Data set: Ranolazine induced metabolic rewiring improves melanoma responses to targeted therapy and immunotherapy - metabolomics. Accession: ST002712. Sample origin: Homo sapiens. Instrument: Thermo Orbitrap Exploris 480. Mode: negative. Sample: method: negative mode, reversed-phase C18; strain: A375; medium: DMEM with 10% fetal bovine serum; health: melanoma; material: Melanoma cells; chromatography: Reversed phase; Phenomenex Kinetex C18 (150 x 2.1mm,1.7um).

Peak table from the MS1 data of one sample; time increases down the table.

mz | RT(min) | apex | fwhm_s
714.955 | 0.71 | 7.5e5 | 5
700.940 | 0.71 | 4.9e5 | 2
130.944 | 0.71 | 4.4e5 | 3
101.024 | 0.71 | 3.6e5 | 47
590.989 | 0.71 | 3.4e5 | 6
262.976 | 0.71 | 2.9e5 | 5
186.038 | 0.71 | 2.9e5 | 4
692.973 | 0.71 | 2.6e5 | 2
484.977 | 0.71 | 2.3e5 | 4
500.953 | 0.71 | 2.3e5 | 3
500.936 | 0.71 | 2.2e5 | 3
225.062 | 0.71 | 2.1e5 | 2
648.926 | 0.71 | 2.1e5 | 3
922.987 | 0.71 | 1.9e5 | 2
470.962 | 0.71 | 1.8e5 | 4
753.964 | 0.71 | 1.7e5 | 3
842.976 | 0.71 | 1.6e5 | 2
306.955 | 0.71 | 1.5e5 | 4
900.934 | 0.71 | 1.3e5 | 3
610.970 | 0.71 | 6.8e5 | 2
731.013 | 0.71 | 6.3e5 | 5
100.934 | 0.71 | 4.9e5 | 3
596.954 | 0.71 | 3.5e5 | 2
960.964 | 0.71 | 3.5e5 | 2
840.984 | 0.71 | 3.4e5 | 2
70.338 | 0.71 | 3.2e5 | 2
124.002 | 0.71 | 2.7e5 | 9
171.103 | 0.71 | 2.7e5 | 6
456.972 | 0.71 | 2.4e5 | 5
129.006 | 0.71 | 2.3e5 | 8
946.949 | 0.71 | 2.2e5 | 3
937.002 | 0.71 | 2.2e5 | 3
68.780 | 0.71 | 1.9e5 | 3
79.449 | 0.71 | 1.8e5 | 2
582.938 | 0.71 | 1.8e5 | 2
462.938 | 0.71 | 1.5e5 | 2
626.944 | 0.71 | 1.5e5 | 2
456.008 | 0.71 | 9.8e4 | 3
716.997 | 0.72 | 5.4e5 | 3
796.958 | 0.72 | 4.3e5 | 5
878.961 | 0.72 | 4.1e5 | 3
879.045 | 0.72 | 4.1e5 | 5
782.943 | 0.72 | 3.9e5 | 3
864.945 | 0.72 | 3.2e5 | 3
769.010 | 0.72 | 3.1e5 | 3
874.975 | 0.72 | 2.5e5 | 1
813.015 | 0.72 | 2.4e5 | 2
143.108 | 0.72 | 2.3e5 | 4
850.930 | 0.72 | 1.8e5 | 1
835.967 | 0.72 | 1.7e5 | 3
864.988 | 0.72 | 1.4e5 | 2
895.018 | 0.72 | 1.3e5 | 2
77.892 | 0.72 | 1.1e5 | 1
239.077 | 0.72 | 5.1e5 | 3
426.982 | 0.72 | 4.6e5 | 2
508.985 | 0.72 | 4.1e5 | 3
127.997 | 0.72 | 3.7e5 | 4
620.979 | 0.72 | 2.7e5 | 2
961.047 | 0.72 | 2.0e5 | 2
894.933 | 0.72 | 1.8e5 | 2
755.998 | 0.72 | 1.6e5 | 1
673.995 | 0.72 | 1.6e5 | 2
904.964 | 0.72 | 1.5e5 | 2
812.932 | 0.72 | 1.2e5 | 3
194.989 | 0.73 | 6.3e5 | 8
344.979 | 0.73 | 4.7e5 | 4
457.018 | 0.73 | 2.7e5 | 6
603.973 | 0.73 | 2.5e5 | 2
210.008 | 0.73 | 2.1e5 | 8
838.002 | 0.73 | 2.1e5 | 2
374.969 | 0.73 | 1.9e5 | 6
876.969 | 0.73 | 1.6e5 | 5
788.970 | 0.73 | 1.2e5 | 2
903.006 | 0.73 | 6.8e5 | 5
888.990 | 0.73 | 5.7e5 | 5
970.993 | 0.73 | 2.9e5 | 5
767.980 | 0.73 | 2.6e5 | 1
792.971 | 0.73 | 2.6e5 | 5
836.975 | 0.73 | 2.4e5 | 6
956.977 | 0.73 | 2.2e5 | 4
567.028 | 0.73 | 2.2e5 | 4
799.000 | 0.73 | 2.1e5 | 2
730.930 | 0.73 | 2.0e5 | 3
685.976 | 0.73 | 1.9e5 | 4
813.954 | 0.73 | 1.8e5 | 2
656.956 | 0.73 | 1.7e5 | 4
582.981 | 0.73 | 1.5e5 | 3
802.014 | 0.73 | 1.5e5 | 2
707.946 | 0.73 | 1.5e5 | 2
877.011 | 0.73 | 1.5e5 | 2
754.947 | 0.73 | 1.3e5 | 3
322.001 | 0.73 | 1.1e5 | 3
821.984 | 0.73 | 9.9e4 | 2
865.029 | 0.74 | 3.8e5 | 4
306.981 | 0.74 | 3.5e5 | 8
719.970 | 0.74 | 2.9e5 | 4
568.010 | 0.74 | 2.7e5 | 5
761.013 | 0.74 | 2.5e5 | 4
644.974 | 0.74 | 2.3e5 | 4
732.015 | 0.74 | 2.1e5 | 3
